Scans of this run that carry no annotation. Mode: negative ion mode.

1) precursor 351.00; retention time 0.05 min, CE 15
Peak m/z | RA
103.9206 | 64
114.9887 | 69
120.9521 | 79
120.9623 | 79
146.9848 | 62
148.8622 | 67
154.9059 | 100
166.9213 | 93
176.8967 | 59
280.8581 | 100

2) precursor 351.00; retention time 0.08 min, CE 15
Peak m/z | RA
118.9430 | 100
130.9832 | 60
148.9459 | 67
148.9552 | 57
158.9344 | 88
170.8797 | 63
184.9311 | 63
214.9074 | 67
234.8608 | 87
323.1764 | 78

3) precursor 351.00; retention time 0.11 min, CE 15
Peak m/z | RA
116.0340 | 22
145.8830 | 16
148.9405 | 18
148.9483 | 100
148.9539 | 32
157.9144 | 28
160.9106 | 16
169.8981 | 16
233.0692 | 63
249.8506 | 37

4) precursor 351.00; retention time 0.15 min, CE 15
Peak m/z | RA
104.9662 | 84
136.9287 | 63
176.8998 | 100
215.1320 | 56
217.8853 | 58
234.8548 | 69
236.8508 | 66
240.9484 | 71
282.8401 | 81
332.8144 | 55

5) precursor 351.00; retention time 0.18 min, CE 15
Peak m/z | RA
154.9576 | 52
170.8968 | 52
189.1284 | 70
216.8912 | 58
234.8576 | 65
236.8756 | 100
238.8286 | 54
260.9420 | 51
293.7542 | 65
323.2142 | 52

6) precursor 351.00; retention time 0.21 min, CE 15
Peak m/z | RA
120.9527 | 28
146.8721 | 30
148.9935 | 68
160.9143 | 33
190.9836 | 96
225.8626 | 41
234.8553 | 100
236.8517 | 36
284.8777 | 64
334.7354 | 28

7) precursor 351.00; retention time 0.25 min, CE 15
Peak m/z | RA
103.8897 | 50
148.9474 | 78
148.9569 | 58
154.8980 | 39
156.9033 | 47
170.8801 | 58
223.9644 | 35
234.8569 | 42
236.8563 | 100
294.8076 | 45

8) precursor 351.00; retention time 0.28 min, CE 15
Peak m/z | RA
120.9578 | 67
134.8949 | 43
148.9479 | 87
150.8847 | 55
150.9463 | 53
156.9369 | 73
158.9768 | 52
176.8805 | 100
176.8994 | 98
292.8141 | 40

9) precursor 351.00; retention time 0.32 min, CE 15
Peak m/z | RA
103.9183 | 47
156.8946 | 54
161.8773 | 56
186.9103 | 41
190.9245 | 40
218.9850 | 45
234.8594 | 65
260.8823 | 100
296.9045 | 45
318.8387 | 50

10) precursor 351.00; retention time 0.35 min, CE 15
Peak m/z | RA
101.9422 | 39
146.9810 | 36
148.9505 | 60
156.8943 | 32
186.9269 | 33
190.9154 | 39
218.8752 | 42
234.8602 | 100
236.8519 | 32
292.8142 | 38

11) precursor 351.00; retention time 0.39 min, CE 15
Peak m/z | RA
146.9644 | 58
150.9468 | 85
151.0395 | 45
170.8854 | 62
170.9597 | 57
176.8968 | 85
180.8925 | 67
218.8673 | 62
234.8557 | 48
236.8540 | 100

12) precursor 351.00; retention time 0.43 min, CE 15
Peak m/z | RA
146.9827 | 46
148.9538 | 59
150.9448 | 60
156.8929 | 70
156.9963 | 34
176.9015 | 67
176.9065 | 41
226.8885 | 42
292.8195 | 50
304.9831 | 100

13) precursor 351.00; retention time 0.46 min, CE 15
Peak m/z | RA
131.0496 | 25
148.9475 | 100
158.2084 | 35
160.9191 | 26
166.9278 | 17
168.9051 | 19
171.0426 | 20
176.8970 | 21
178.8812 | 22
216.9052 | 29

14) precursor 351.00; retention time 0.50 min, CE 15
Peak m/z | RA
103.9193 | 74
120.9551 | 65
138.9447 | 72
152.9151 | 52
160.9265 | 67
232.8746 | 76
234.8614 | 96
236.8539 | 57
253.8564 | 67
261.8246 | 100

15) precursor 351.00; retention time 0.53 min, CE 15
Peak m/z | RA
104.9584 | 73
114.9860 | 45
130.9852 | 38
148.9471 | 100
150.9461 | 94
152.9260 | 30
170.8810 | 32
216.9412 | 24
217.9390 | 33
224.9579 | 41

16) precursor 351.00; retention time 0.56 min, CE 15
Peak m/z | RA
106.9542 | 25
110.9075 | 20
138.9247 | 27
189.9290 | 26
191.9452 | 25
192.9347 | 26
192.9418 | 36
234.9350 | 30
236.9291 | 100
308.3213 | 24

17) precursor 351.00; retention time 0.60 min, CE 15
Peak m/z | RA
148.9461 | 17
167.9471 | 30
190.9246 | 39
191.9441 | 21
192.9410 | 85
234.9344 | 20
234.9456 | 22
235.9321 | 28
236.9316 | 100
237.9293 | 19

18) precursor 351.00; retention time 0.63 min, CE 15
Peak m/z | RA
136.9379 | 24
238.8737 | 23
238.9253 | 14
240.8796 | 100
241.8817 | 16
242.8740 | 13
242.8814 | 17
254.8550 | 13
256.8752 | 27
262.8713 | 22

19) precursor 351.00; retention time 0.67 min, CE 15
Peak m/z | RA
198.8920 | 47
198.9075 | 65
254.8526 | 83
254.8602 | 36
270.8264 | 79
270.8344 | 98
276.8453 | 52
316.8132 | 84
316.8305 | 39
334.8237 | 100

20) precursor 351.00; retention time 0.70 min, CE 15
Peak m/z | RA
113.0224 | 18
118.9402 | 23
193.0328 | 13
195.0505 | 41
276.8459 | 100
276.8547 | 28
278.8394 | 14
308.8041 | 14
316.8137 | 11
316.8311 | 11

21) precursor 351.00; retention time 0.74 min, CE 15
Peak m/z | RA
111.0075 | 43
113.0233 | 28
115.0028 | 67
157.0350 | 25
165.0387 | 8
174.0184 | 9
175.0227 | 100
177.0438 | 10
193.0359 | 20
250.9222 | 9

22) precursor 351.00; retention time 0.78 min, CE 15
Peak m/z | RA
101.0233 | 19
111.0072 | 52
115.0021 | 55
157.0161 | 9
175.0231 | 100
191.0202 | 12
244.9251 | 9
246.8945 | 18
288.9201 | 11
332.9062 | 10

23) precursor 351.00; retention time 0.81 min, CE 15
Peak m/z | RA
101.0237 | 37
111.0067 | 12
115.0026 | 72
145.0137 | 29
175.0234 | 100
176.0271 | 19
244.9236 | 14
246.9089 | 13
254.8517 | 25
291.0340 | 15

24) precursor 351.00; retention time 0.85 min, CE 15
Peak m/z | RA
101.0260 | 23
111.0078 | 14
113.0252 | 19
115.0024 | 92
174.0162 | 14
175.0226 | 100
176.0275 | 14
198.9161 | 26
216.9148 | 31
254.8510 | 13

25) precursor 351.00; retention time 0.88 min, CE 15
Peak m/z | RA
115.0026 | 80
145.0132 | 12
147.0279 | 16
162.0176 | 13
166.0147 | 15
175.0229 | 100
198.9155 | 28
216.9089 | 21
216.9262 | 18
254.8515 | 16

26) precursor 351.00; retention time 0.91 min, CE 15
Peak m/z | RA
115.0023 | 66
145.0133 | 9
162.0186 | 9
167.0201 | 17
174.0967 | 8
175.0230 | 100
176.0267 | 8
181.0255 | 8
196.0242 | 10
200.8864 | 11

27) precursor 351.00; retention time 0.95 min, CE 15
Peak m/z | RA
113.0237 | 10
115.0026 | 49
142.9983 | 9
167.0197 | 18
174.0149 | 11
175.0235 | 100
216.9132 | 9
235.0372 | 9
254.8477 | 11
291.0309 | 15

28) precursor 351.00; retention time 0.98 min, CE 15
Peak m/z | RA
115.0024 | 90
175.0230 | 100
193.0348 | 25
198.8968 | 21
216.8950 | 44
216.9043 | 27
218.0620 | 38
232.0296 | 22
254.8574 | 23
316.8141 | 24

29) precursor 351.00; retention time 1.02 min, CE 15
Peak m/z | RA
115.0014 | 40
136.9395 | 70
154.0534 | 63
173.0066 | 48
175.0231 | 100
216.8940 | 63
216.9044 | 35
228.9548 | 36
244.9923 | 69
254.8609 | 44

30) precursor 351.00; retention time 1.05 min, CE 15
Peak m/z | RA
115.0024 | 100
148.0332 | 24
165.0016 | 26
167.0169 | 60
175.0225 | 42
194.9770 | 33
216.9074 | 90
254.8502 | 57
254.8582 | 70
264.9150 | 30

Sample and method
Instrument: Waters SYNAPT G2-S
